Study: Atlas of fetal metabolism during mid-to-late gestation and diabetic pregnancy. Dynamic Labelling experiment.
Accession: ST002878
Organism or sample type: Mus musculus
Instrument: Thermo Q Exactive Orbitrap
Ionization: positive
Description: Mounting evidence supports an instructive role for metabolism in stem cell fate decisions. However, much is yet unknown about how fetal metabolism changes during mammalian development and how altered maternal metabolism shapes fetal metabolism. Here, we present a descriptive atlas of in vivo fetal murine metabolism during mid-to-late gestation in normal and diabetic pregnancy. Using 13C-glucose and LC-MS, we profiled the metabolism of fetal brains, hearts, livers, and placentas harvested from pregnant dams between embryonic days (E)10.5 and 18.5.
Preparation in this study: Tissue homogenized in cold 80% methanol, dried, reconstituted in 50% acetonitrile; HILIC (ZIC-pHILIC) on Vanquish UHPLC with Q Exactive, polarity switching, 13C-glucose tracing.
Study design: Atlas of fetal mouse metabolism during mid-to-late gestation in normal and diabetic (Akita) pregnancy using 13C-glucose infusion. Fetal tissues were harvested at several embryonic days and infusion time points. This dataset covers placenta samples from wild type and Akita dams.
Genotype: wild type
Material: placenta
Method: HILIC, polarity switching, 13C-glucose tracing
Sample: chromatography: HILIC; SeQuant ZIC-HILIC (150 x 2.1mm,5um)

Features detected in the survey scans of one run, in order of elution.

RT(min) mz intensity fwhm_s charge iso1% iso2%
10.64 121.065 3.2e3 27 - - -
10.64 156.149 2.8e3 75 - - -
10.70 505.971 1.2e4 17 - - -
10.70 216.065 1.1e4 61 - - -
10.70 289.979 8.8e3 14 - - -
10.70 139.002 5.8e3 14 - - -
10.70 354.209 3.4e3 41 - - -
10.70 112.119 3.3e3 34 - - -
10.75 109.076 6.9e4 23 1 8 -
10.75 225.014 5.6e3 13 - - -
10.75 212.061 3.4e3 110 - - -
10.75 262.143 2.6e3 41 - - -
10.80 371.603 5.1e4 13 2 33 -
10.80 362.983 4.4e4 17 - - -
10.80 328.073 3.8e4 17 - - -
10.80 341.002 3.6e4 20 - - -
10.80 742.198 3.3e4 17 - - -
10.80 326.001 2.9e4 17 - - -
10.80 329.012 2.9e4 17 - - -
10.80 384.965 2.5e4 17 - - -
10.80 306.092 2.2e4 17 - - -
10.80 263.086 1.4e4 17 - - -
10.80 127.039 7.5e3 17 - - -
10.80 347.022 5.7e3 13 - - -
10.80 194.098 5.6e3 72 - - -
10.80 344.011 5.3e3 13 - - -
10.80 97.076 4.4e3 117 - - -
10.80 152.070 2.7e3 62 - - -
10.86 406.947 1.8e4 20 - - -
10.86 186.159 1.3e4 27 - - -
10.86 556.099 9.2e3 13 - - -
10.86 288.947 9.1e3 31 - - -
10.86 617.104 8.6e3 24 - - -
10.86 369.004 8.0e3 17 - - -
10.86 365.993 7.2e3 17 - - -
10.86 390.985 5.1e3 13 - - -
10.86 158.096 3.3e3 66 - - -
10.86 412.967 3.0e3 13 - - -
10.92 266.965 3.0e4 24 - - -
10.92 310.929 7.6e3 25 - - -
